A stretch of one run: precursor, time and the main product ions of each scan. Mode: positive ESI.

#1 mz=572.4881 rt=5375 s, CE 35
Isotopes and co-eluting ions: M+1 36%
299.270 22.1%; 300.274 9.4%; 321.238 2.4%; 327.382 83.1%; 328.363 45.7%; 340.993 1.4%; 355.349 27.4%; 356.386 20.0%; 359.284 2.9%; 383.456 33.5%; 384.311 28.3%; 401.443 1.4%; 411.454 27.1%; 412.371 8.8%; 439.432 95.2%; 440.482 100.0%; 545.181 2.6%; 555.323 15.8%

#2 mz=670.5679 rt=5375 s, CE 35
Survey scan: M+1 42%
222.928 5.0%; 247.184 1.8%; 338.294 2.0%; 354.955 7.4%; 383.281 12.5%; 397.396 30.7%; 411.398 1.8%; 425.466 33.0%; 525.649 1.7%; 537.616 18.1%; 542.111 2.2%; 565.485 100.0%; 606.872 5.8%; 635.293 1.7%; 651.797 4.2%; 652.987 43.7%; 653.634 3.4%; 662.604 6.8%

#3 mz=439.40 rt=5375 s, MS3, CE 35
137.361 80.5%; 154.969 100.0%; 182.990 51.8%; 210.825 95.1%; 211.618 40.2%; 239.409 54.2%; 285.154 42.3%; 295.018 30.6%

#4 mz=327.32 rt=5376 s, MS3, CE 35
95.110 6.5%; 99.068 2.3%; 127.029 4.6%; 137.044 5.7%; 154.997 100.0%

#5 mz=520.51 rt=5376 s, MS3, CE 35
236.081 4.8%; 247.351 3.0%; 252.332 4.2%; 256.298 2.6%; 264.324 100.0%; 282.371 10.1%; 354.082 1.4%; 490.609 6.6%; 501.562 4.3%; 502.547 42.1%

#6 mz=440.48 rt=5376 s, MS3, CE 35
119.498 15.8%; 128.018 100.0%; 137.780 38.0%; 183.059 70.7%; 222.171 51.1%

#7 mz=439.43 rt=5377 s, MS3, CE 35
154.478 100.0%; 228.929 61.5%

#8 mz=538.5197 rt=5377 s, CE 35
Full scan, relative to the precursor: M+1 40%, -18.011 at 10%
502.379 2.3%; 520.433 100.0%

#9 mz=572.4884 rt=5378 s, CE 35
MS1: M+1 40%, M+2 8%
299.341 24.8%; 303.110 1.4%; 327.282 73.6%; 328.343 30.2%; 352.865 1.8%; 355.337 13.9%; 356.263 7.2%; 383.381 31.3%; 384.322 22.0%; 388.262 3.5%; 411.393 11.6%; 412.311 21.0%; 439.478 100.0%; 440.503 67.6%; 468.003 4.4%; 517.398 2.5%; 555.249 17.5%; 558.517 1.5%

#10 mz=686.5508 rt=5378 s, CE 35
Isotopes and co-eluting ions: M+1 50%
326.185 27.9%; 355.413 100.0%; 383.323 71.8%; 403.856 14.3%; 411.470 32.6%; 426.308 40.8%; 431.238 12.6%; 454.767 31.5%; 493.283 16.7%; 498.717 14.9%; 521.394 35.9%; 549.642 96.7%; 566.177 21.3%; 567.494 17.3%; 606.843 13.7%; 637.536 40.3%; 655.240 12.1%; 668.516 19.9%

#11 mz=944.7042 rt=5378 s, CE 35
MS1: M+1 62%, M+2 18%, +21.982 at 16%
518.811 42.2%; 533.402 35.3%; 602.579 20.7%; 660.607 100.0%; 728.471 27.6%; 730.585 88.6%; 780.705 51.1%; 782.828 15.3%; 828.665 24.3%; 843.506 61.8%; 890.134 84.9%; 926.668 80.7%

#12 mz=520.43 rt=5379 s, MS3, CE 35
236.168 2.7%; 252.256 4.2%; 256.436 11.3%; 264.364 100.0%; 448.031 2.6%; 490.393 13.8%; 491.599 2.3%; 502.588 50.1%

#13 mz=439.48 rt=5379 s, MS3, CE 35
137.311 37.5%; 155.215 58.3%; 183.107 24.9%; 200.960 12.8%; 211.124 100.0%; 239.139 13.3%

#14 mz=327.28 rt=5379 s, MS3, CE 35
94.972 2.6%; 98.917 8.0%; 137.053 8.1%; 155.004 100.0%; 271.536 2.6%

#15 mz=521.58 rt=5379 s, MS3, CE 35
163.652 15.2%; 213.812 8.1%; 236.144 12.9%; 264.328 38.0%; 265.286 100.0%; 269.299 9.4%; 383.542 3.3%; 462.197 5.1%; 503.366 65.3%; 503.974 26.1%

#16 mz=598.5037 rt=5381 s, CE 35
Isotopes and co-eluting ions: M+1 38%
262.249 3.4%; 299.262 50.0%; 327.288 40.9%; 342.715 3.0%; 353.119 4.8%; 355.377 47.5%; 381.426 18.4%; 383.249 10.2%; 409.408 36.5%; 411.462 16.1%; 437.466 84.4%; 453.466 5.6%; 457.974 3.6%; 465.560 100.0%; 510.701 3.4%; 554.496 5.5%; 580.477 13.3%; 581.485 32.4%

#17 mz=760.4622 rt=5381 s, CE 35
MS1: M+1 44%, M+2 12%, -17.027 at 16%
267.207 3.7%; 299.276 2.7%; 308.749 2.4%; 349.862 3.6%; 353.002 4.1%; 354.857 1.9%; 373.113 3.9%; 476.455 2.8%; 595.250 2.1%; 600.678 2.1%; 611.431 2.2%; 639.451 10.8%; 645.149 2.3%; 655.258 2.0%; 699.251 7.1%; 714.459 3.1%; 735.119 4.0%; 743.373 100.0%

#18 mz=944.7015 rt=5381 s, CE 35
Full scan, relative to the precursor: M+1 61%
278.702 6.6%; 353.389 13.9%; 557.488 11.9%; 601.861 11.7%; 602.849 4.3%; 638.421 9.4%; 742.097 15.2%; 753.886 8.2%; 880.224 8.5%; 898.899 12.3%; 926.709 100.0%

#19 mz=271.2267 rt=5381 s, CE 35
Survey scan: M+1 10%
253.118 100.0%; 254.124 2.6%

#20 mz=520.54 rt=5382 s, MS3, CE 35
197.942 1.0%; 236.220 1.4%; 252.519 3.7%; 256.660 1.6%; 264.350 100.0%; 282.428 10.6%; 461.153 1.6%; 461.797 1.8%; 490.598 13.1%; 502.444 56.8%

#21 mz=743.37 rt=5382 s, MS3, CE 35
223.304 21.3%; 234.991 25.2%; 251.011 45.8%; 277.204 10.1%; 312.889 16.3%; 315.387 11.9%; 373.341 38.7%; 375.018 25.2%; 387.148 22.5%; 400.784 31.2%; 551.344 13.7%; 567.330 26.6%; 595.216 38.0%; 639.385 100.0%; 699.360 64.6%

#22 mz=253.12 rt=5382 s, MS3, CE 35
120.846 56.4%; 164.961 25.4%; 178.936 20.3%; 188.997 98.2%; 197.099 15.1%; 217.165 75.3%; 224.906 38.8%; 235.264 100.0%

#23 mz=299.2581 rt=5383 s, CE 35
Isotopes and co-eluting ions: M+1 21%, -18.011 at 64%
101.025 3.1%; 111.095 2.1%; 126.947 2.5%; 139.029 2.5%; 153.055 2.3%; 155.050 2.7%; 167.115 1.6%; 170.911 5.3%; 185.146 1.9%; 199.060 2.4%; 210.981 2.4%; 225.185 9.4%; 226.281 1.6%; 239.205 4.6%; 245.260 4.4%; 255.263 2.3%; 263.195 41.3%; 281.219 100.0%

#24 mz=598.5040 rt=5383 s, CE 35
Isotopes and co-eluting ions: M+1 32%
229.096 2.7%; 299.331 57.7%; 313.109 7.7%; 327.355 59.7%; 353.203 17.1%; 355.253 39.1%; 381.177 14.7%; 383.462 9.8%; 409.273 34.1%; 428.415 9.8%; 437.433 60.2%; 465.455 100.0%; 481.469 5.8%; 539.941 8.2%; 546.195 7.5%; 554.372 11.4%; 556.535 2.3%; 581.403 40.7%

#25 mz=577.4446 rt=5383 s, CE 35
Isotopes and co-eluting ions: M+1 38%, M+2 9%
235.244 4.3%; 299.223 5.6%; 321.221 7.1%; 327.368 15.0%; 349.317 38.1%; 357.186 4.6%; 377.271 5.8%; 405.426 13.9%; 411.311 5.7%; 413.013 3.0%; 439.453 42.7%; 447.061 8.4%; 448.436 6.7%; 461.468 68.4%; 518.593 2.8%; 532.958 7.2%; 559.277 100.0%; 560.347 19.0%

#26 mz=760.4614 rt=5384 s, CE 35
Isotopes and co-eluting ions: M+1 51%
264.713 1.8%; 322.981 2.3%; 373.157 6.0%; 380.321 2.4%; 385.946 2.0%; 417.112 5.7%; 489.366 1.7%; 507.247 2.7%; 534.847 1.9%; 549.451 3.4%; 595.295 2.3%; 637.421 1.6%; 639.296 13.5%; 680.469 4.4%; 690.588 2.9%; 699.245 10.8%; 742.800 9.8%; 743.447 100.0%

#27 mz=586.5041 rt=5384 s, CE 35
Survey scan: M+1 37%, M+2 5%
234.185 48.8%; 237.741 83.8%; 388.963 100.0%; 397.413 46.7%; 498.192 26.1%; 559.089 68.1%; 569.349 66.2%

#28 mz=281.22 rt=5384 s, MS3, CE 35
108.840 6.0%; 124.763 7.6%; 137.223 3.4%; 154.935 5.5%; 164.897 2.5%; 207.195 16.3%; 211.142 8.2%; 221.283 12.6%; 225.276 6.6%; 235.200 13.4%; 245.319 14.2%; 263.199 100.0%

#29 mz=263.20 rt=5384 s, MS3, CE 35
60.339 7.2%; 94.793 4.8%; 104.678 6.8%; 112.870 8.4%; 132.897 4.8%; 136.672 4.0%; 162.733 9.7%; 165.096 4.8%; 217.121 14.9%; 243.356 6.0%; 245.311 100.0%; 261.693 5.6%

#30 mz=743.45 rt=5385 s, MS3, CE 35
208.195 14.1%; 295.144 22.2%; 313.213 30.3%; 329.510 19.7%; 353.386 19.5%; 356.972 12.7%; 373.544 39.7%; 523.203 13.4%; 549.673 29.6%; 551.604 100.0%; 595.507 47.7%; 611.304 12.1%; 637.198 20.8%; 639.267 37.2%; 655.204 26.5%; 679.737 18.3%; 699.417 58.7%; 725.457 19.5%

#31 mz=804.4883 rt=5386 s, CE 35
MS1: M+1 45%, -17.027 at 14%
248.987 1.5%; 339.300 2.2%; 353.124 3.4%; 355.245 2.7%; 373.197 8.1%; 401.291 1.5%; 416.968 5.2%; 461.048 1.5%; 487.470 1.7%; 551.136 1.5%; 566.004 1.5%; 595.219 2.2%; 611.483 2.6%; 639.404 1.7%; 683.235 15.2%; 699.486 4.5%; 743.358 3.5%; 787.371 100.0%

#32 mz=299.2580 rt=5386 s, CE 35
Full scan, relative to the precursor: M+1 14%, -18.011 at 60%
127.079 8.7%; 143.056 1.6%; 153.026 3.4%; 169.080 3.2%; 170.984 1.9%; 181.078 3.1%; 183.134 5.9%; 185.205 1.6%; 186.946 2.2%; 210.969 2.8%; 225.068 6.9%; 233.022 1.9%; 245.180 10.1%; 255.306 1.5%; 257.808 1.6%; 259.244 1.8%; 263.165 44.8%; 281.264 100.0%

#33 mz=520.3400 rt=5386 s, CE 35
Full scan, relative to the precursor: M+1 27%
184.004 16.2%; 252.113 1.8%; 282.348 2.3%; 502.494 100.0%

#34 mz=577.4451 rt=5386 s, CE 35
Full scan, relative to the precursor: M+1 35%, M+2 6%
313.176 5.7%; 321.392 11.7%; 327.235 26.2%; 341.424 5.6%; 349.374 49.6%; 355.260 6.4%; 377.174 16.7%; 383.472 17.8%; 405.349 47.6%; 411.303 19.9%; 433.253 9.9%; 433.863 8.8%; 439.435 75.4%; 443.724 5.8%; 461.318 97.8%; 544.898 5.7%; 559.390 100.0%; 560.470 36.0%

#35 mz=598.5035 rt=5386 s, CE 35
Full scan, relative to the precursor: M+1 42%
299.299 67.4%; 327.336 26.7%; 353.231 6.7%; 355.304 58.0%; 381.414 29.7%; 383.166 6.0%; 388.978 3.4%; 409.369 52.5%; 437.527 100.0%; 453.799 9.5%; 454.424 7.3%; 465.551 92.6%; 467.157 2.9%; 471.348 14.1%; 477.250 5.8%; 552.468 3.9%; 555.580 4.4%; 581.535 52.3%

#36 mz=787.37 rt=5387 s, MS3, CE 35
299.125 29.5%; 327.383 15.2%; 329.299 29.4%; 353.594 20.3%; 373.429 76.4%; 401.413 34.6%; 417.312 12.8%; 441.422 14.0%; 637.626 14.0%; 655.383 100.0%; 675.271 26.0%; 683.358 36.8%; 743.528 36.7%

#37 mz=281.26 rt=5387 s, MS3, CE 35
86.789 1.6%; 126.935 4.2%; 147.074 16.3%; 155.118 5.7%; 165.142 3.5%; 166.650 4.2%; 170.949 3.2%; 178.900 6.7%; 197.076 9.5%; 198.901 1.8%; 221.022 20.4%; 225.022 7.5%; 239.076 20.6%; 244.977 2.0%; 245.583 8.1%; 249.013 2.0%; 253.166 2.0%; 263.213 100.0%

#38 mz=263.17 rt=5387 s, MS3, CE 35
95.360 2.2%; 123.057 2.6%; 134.960 2.4%; 141.234 3.5%; 147.083 13.5%; 149.203 13.0%; 150.972 4.3%; 160.956 3.8%; 162.660 13.3%; 165.187 9.3%; 175.205 14.9%; 177.118 2.8%; 178.776 10.6%; 188.990 11.9%; 203.422 10.4%; 219.356 7.7%; 245.166 100.0%

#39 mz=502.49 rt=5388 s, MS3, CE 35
171.151 6.4%; 180.971 3.7%; 238.052 2.7%; 247.201 1.4%; 264.367 25.7%; 353.847 1.3%; 369.051 3.1%; 443.281 100.0%; 459.267 1.2%

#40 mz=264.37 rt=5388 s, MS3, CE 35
236.417 100.0%

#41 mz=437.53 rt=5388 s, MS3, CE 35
265.239 100.0%; 324.168 6.9%; 377.719 14.7%

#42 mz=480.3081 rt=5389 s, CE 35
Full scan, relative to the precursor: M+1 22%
339.383 78.1%; 388.260 1.5%; 402.479 2.1%; 409.946 3.0%; 419.139 9.7%; 444.412 1.7%; 462.215 100.0%

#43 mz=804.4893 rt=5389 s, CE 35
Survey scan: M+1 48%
269.111 2.5%; 295.169 2.8%; 310.924 1.3%; 339.413 1.6%; 352.920 2.0%; 373.118 6.2%; 401.177 4.3%; 417.050 2.9%; 441.358 1.4%; 504.679 5.0%; 549.416 3.9%; 593.186 3.8%; 621.587 2.8%; 655.627 2.3%; 683.280 18.7%; 699.521 2.0%; 743.638 2.5%; 787.298 100.0%

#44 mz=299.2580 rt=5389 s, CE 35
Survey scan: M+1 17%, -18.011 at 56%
127.004 5.3%; 138.943 5.3%; 152.939 2.4%; 165.137 1.8%; 167.124 2.7%; 170.989 2.8%; 181.088 2.0%; 183.005 5.4%; 185.107 8.5%; 193.201 3.8%; 197.048 9.8%; 198.835 4.6%; 210.950 2.3%; 225.134 8.4%; 243.145 1.9%; 245.288 13.5%; 263.262 68.3%; 281.190 100.0%

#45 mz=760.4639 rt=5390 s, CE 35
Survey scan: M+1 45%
261.087 1.4%; 265.014 2.0%; 373.049 4.6%; 400.953 1.4%; 417.019 3.8%; 419.156 2.0%; 498.799 2.5%; 510.698 1.3%; 549.250 2.7%; 593.387 1.2%; 639.502 11.2%; 641.941 1.7%; 655.380 4.9%; 658.519 2.7%; 699.362 3.3%; 711.041 1.2%; 731.741 1.2%; 743.302 100.0%

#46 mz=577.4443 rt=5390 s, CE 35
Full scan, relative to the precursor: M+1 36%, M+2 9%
165.791 7.2%; 176.839 5.9%; 310.182 6.2%; 321.242 24.4%; 349.263 55.6%; 355.347 8.6%; 377.322 10.7%; 405.406 30.6%; 411.379 12.6%; 425.193 10.6%; 433.043 15.6%; 439.394 33.7%; 447.073 5.8%; 448.874 13.1%; 461.434 100.0%; 486.232 9.8%; 539.501 11.3%; 559.241 34.9%

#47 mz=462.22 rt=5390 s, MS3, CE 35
209.346 14.7%; 265.405 35.6%; 320.913 17.0%; 364.797 15.2%; 419.106 100.0%; 434.783 13.6%

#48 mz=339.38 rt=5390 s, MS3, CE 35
97.030 20.5%; 111.026 12.8%; 121.019 43.8%; 124.924 9.0%; 135.002 38.6%; 137.189 55.2%; 150.794 22.0%; 153.436 12.1%; 177.065 88.4%; 195.390 19.7%; 201.117 22.0%; 241.643 24.4%; 247.313 100.0%; 258.267 16.7%; 263.313 22.9%; 265.354 27.6%

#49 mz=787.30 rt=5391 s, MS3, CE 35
255.237 39.6%; 309.059 76.7%; 329.058 33.5%; 357.274 60.1%; 373.304 33.5%; 683.181 100.0%

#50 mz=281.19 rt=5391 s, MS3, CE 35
80.798 1.7%; 95.050 5.3%; 152.958 5.1%; 154.932 3.1%; 157.148 9.3%; 164.919 4.9%; 178.913 14.6%; 183.166 15.4%; 196.699 4.4%; 211.219 22.2%; 224.867 3.5%; 238.936 7.8%; 245.054 9.6%; 263.322 100.0%

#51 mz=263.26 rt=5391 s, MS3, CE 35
82.728 5.0%; 106.913 1.4%; 108.957 5.3%; 121.190 1.4%; 133.060 2.2%; 135.054 8.7%; 147.007 9.7%; 149.085 8.9%; 151.091 7.3%; 161.200 4.8%; 163.154 12.8%; 165.045 8.4%; 175.253 2.0%; 177.233 4.0%; 179.181 2.7%; 188.994 10.6%; 191.314 2.2%; 245.321 100.0%

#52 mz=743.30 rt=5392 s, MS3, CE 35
225.286 23.4%; 311.021 36.2%; 324.409 76.8%; 342.342 18.6%; 373.265 85.7%; 399.343 100.0%; 535.293 53.6%; 569.400 29.8%; 639.225 38.6%

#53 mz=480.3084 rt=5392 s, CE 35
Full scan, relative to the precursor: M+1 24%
171.021 1.4%; 339.293 58.9%; 416.238 1.6%; 419.200 5.6%; 462.234 100.0%; 463.037 2.4%

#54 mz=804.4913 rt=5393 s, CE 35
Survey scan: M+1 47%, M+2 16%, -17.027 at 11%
264.867 1.8%; 353.143 2.1%; 373.226 3.8%; 401.380 6.0%; 417.021 2.7%; 444.797 1.6%; 517.271 2.6%; 523.124 2.8%; 592.967 3.0%; 595.680 1.9%; 616.544 3.2%; 663.273 1.8%; 681.175 2.3%; 683.445 8.7%; 730.547 2.6%; 743.273 2.5%; 769.354 1.9%; 787.397 100.0%

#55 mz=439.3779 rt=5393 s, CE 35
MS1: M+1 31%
127.094 7.4%; 137.027 61.3%; 154.880 28.9%; 183.094 18.1%; 192.898 8.6%; 210.965 60.5%; 238.902 50.3%; 243.823 7.0%; 295.193 13.7%; 305.214 11.7%; 336.210 8.5%; 360.008 32.3%; 378.436 13.3%; 383.004 22.0%; 384.459 14.9%; 393.225 8.2%; 419.906 11.5%; 421.396 100.0%

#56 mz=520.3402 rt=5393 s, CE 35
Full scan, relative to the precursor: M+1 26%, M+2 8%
149.144 1.9%; 165.833 1.3%; 183.982 36.5%; 236.181 9.8%; 246.173 2.9%; 256.207 21.3%; 264.328 100.0%; 264.956 6.2%; 282.259 8.1%; 371.272 2.8%; 388.095 5.0%; 430.919 6.6%; 453.398 5.7%; 471.117 1.6%; 490.474 29.9%; 497.372 2.8%; 501.989 81.6%

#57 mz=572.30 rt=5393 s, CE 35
299.238 16.8%; 313.239 2.7%; 327.289 72.5%; 355.309 20.8%; 372.681 1.4%; 383.441 27.8%; 387.346 16.3%; 407.178 1.5%; 411.423 25.1%; 412.338 1.7%; 428.464 1.5%; 439.385 100.0%; 467.306 4.3%; 485.296 2.3%; 519.392 1.1%; 536.516 1.5%; 554.200 33.0%

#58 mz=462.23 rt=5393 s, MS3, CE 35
154.862 3.8%; 163.006 2.5%; 229.119 3.5%; 264.869 8.1%; 265.474 32.9%; 279.433 5.5%; 308.292 13.9%; 364.553 3.9%; 419.190 100.0%; 443.526 2.8%; 444.427 9.6%

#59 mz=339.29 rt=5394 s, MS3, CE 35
111.141 57.1%; 121.155 51.9%; 123.169 52.0%; 135.060 28.1%; 149.212 38.0%; 152.936 21.8%; 159.064 17.1%; 163.247 39.0%; 165.130 57.0%; 167.135 25.1%; 177.141 21.8%; 181.064 42.0%; 234.765 31.3%; 247.261 55.4%; 261.281 34.2%; 265.437 100.0%; 303.158 42.7%; 321.159 22.2%

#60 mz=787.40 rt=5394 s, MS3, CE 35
295.142 27.5%; 311.322 14.5%; 357.408 16.5%; 373.242 48.7%; 375.941 24.5%; 417.236 16.5%; 639.760 14.5%; 683.483 100.0%; 743.334 18.8%

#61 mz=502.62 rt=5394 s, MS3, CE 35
163.267 2.8%; 185.294 6.7%; 195.097 2.4%; 228.793 2.5%; 236.442 1.6%; 264.390 59.0%; 280.509 1.8%; 288.277 2.4%; 307.552 5.7%; 415.447 2.3%; 426.599 2.5%; 443.115 100.0%; 443.863 7.7%; 459.280 2.5%; 484.091 5.8%

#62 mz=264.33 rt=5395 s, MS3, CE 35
81.591 31.2%; 107.496 100.0%; 109.166 14.2%; 123.050 89.1%

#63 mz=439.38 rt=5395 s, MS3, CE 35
137.151 12.9%; 155.069 49.3%; 211.037 100.0%; 239.031 7.5%; 269.727 24.0%; 281.391 90.2%; 327.152 39.7%

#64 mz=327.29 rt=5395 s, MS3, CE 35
98.866 3.4%; 127.048 12.6%; 136.751 10.2%; 154.900 100.0%; 182.987 4.2%

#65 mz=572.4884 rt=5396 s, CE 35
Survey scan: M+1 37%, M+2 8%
299.219 23.8%; 313.368 3.8%; 327.356 59.2%; 355.346 17.4%; 382.424 1.1%; 383.433 32.8%; 387.377 5.2%; 411.370 25.3%; 439.503 100.0%; 467.393 4.7%; 554.268 18.7%

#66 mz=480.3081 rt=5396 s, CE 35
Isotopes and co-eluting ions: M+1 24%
190.822 1.3%; 265.147 2.1%; 308.041 1.7%; 339.319 53.7%; 419.191 8.5%; 462.293 100.0%; 463.308 1.7%

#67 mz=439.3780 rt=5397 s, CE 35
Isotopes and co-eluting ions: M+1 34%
127.126 8.0%; 136.949 10.7%; 151.127 17.8%; 155.053 62.5%; 183.117 29.5%; 211.133 100.0%; 239.143 33.9%; 284.264 9.4%; 285.344 14.0%; 327.317 19.0%; 376.302 8.9%; 379.319 17.6%; 383.293 30.8%; 398.202 9.3%; 403.396 9.7%; 421.439 57.5%; 422.479 8.9%; 431.375 9.6%

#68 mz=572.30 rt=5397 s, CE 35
183.179 1.1%; 295.370 2.5%; 299.190 19.1%; 312.869 2.6%; 327.256 65.7%; 343.363 1.8%; 355.387 14.3%; 383.452 31.1%; 387.386 14.3%; 411.410 21.4%; 439.472 100.0%; 467.364 4.6%; 536.558 2.0%; 554.313 33.7%

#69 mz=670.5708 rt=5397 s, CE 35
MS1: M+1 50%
247.009 1.9%; 300.079 5.9%; 355.299 38.9%; 383.411 17.8%; 396.850 1.5%; 425.467 30.8%; 449.540 4.3%; 475.327 1.4%; 485.071 5.5%; 530.268 1.9%; 537.496 28.0%; 539.093 2.8%; 565.573 100.0%; 611.397 3.2%; 621.717 4.2%; 628.393 5.0%; 652.963 48.1%; 653.629 4.0%

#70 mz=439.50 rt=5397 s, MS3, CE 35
136.848 66.7%; 155.115 98.7%; 182.949 80.0%; 211.108 100.0%; 238.955 23.0%; 381.150 26.2%

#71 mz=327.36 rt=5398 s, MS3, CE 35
95.143 10.2%; 98.907 58.9%; 154.911 100.0%

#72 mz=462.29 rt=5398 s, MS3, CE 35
160.991 2.2%; 247.343 10.8%; 265.222 22.0%; 287.433 4.9%; 308.418 1.3%; 321.042 1.6%; 339.328 7.8%; 402.445 3.4%; 416.418 5.8%; 418.623 1.4%; 419.272 100.0%; 433.116 2.5%; 444.573 10.4%

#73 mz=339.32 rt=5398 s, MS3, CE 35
98.953 21.8%; 106.965 8.7%; 109.163 12.5%; 117.143 6.3%; 122.591 17.1%; 135.150 20.3%; 138.953 10.4%; 148.980 13.5%; 150.963 21.2%; 163.120 20.0%; 167.172 11.2%; 191.193 27.8%; 233.333 6.4%; 247.250 8.2%; 265.267 100.0%

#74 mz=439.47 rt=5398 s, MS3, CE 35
137.202 22.9%; 155.029 17.5%; 182.854 33.9%; 193.129 7.8%; 211.082 100.0%; 229.170 20.1%; 239.058 18.3%; 331.502 4.4%

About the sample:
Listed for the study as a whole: food metagenome, blank sample
Acquired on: LTQ-FT (Thermo Fisher Scientific)
Run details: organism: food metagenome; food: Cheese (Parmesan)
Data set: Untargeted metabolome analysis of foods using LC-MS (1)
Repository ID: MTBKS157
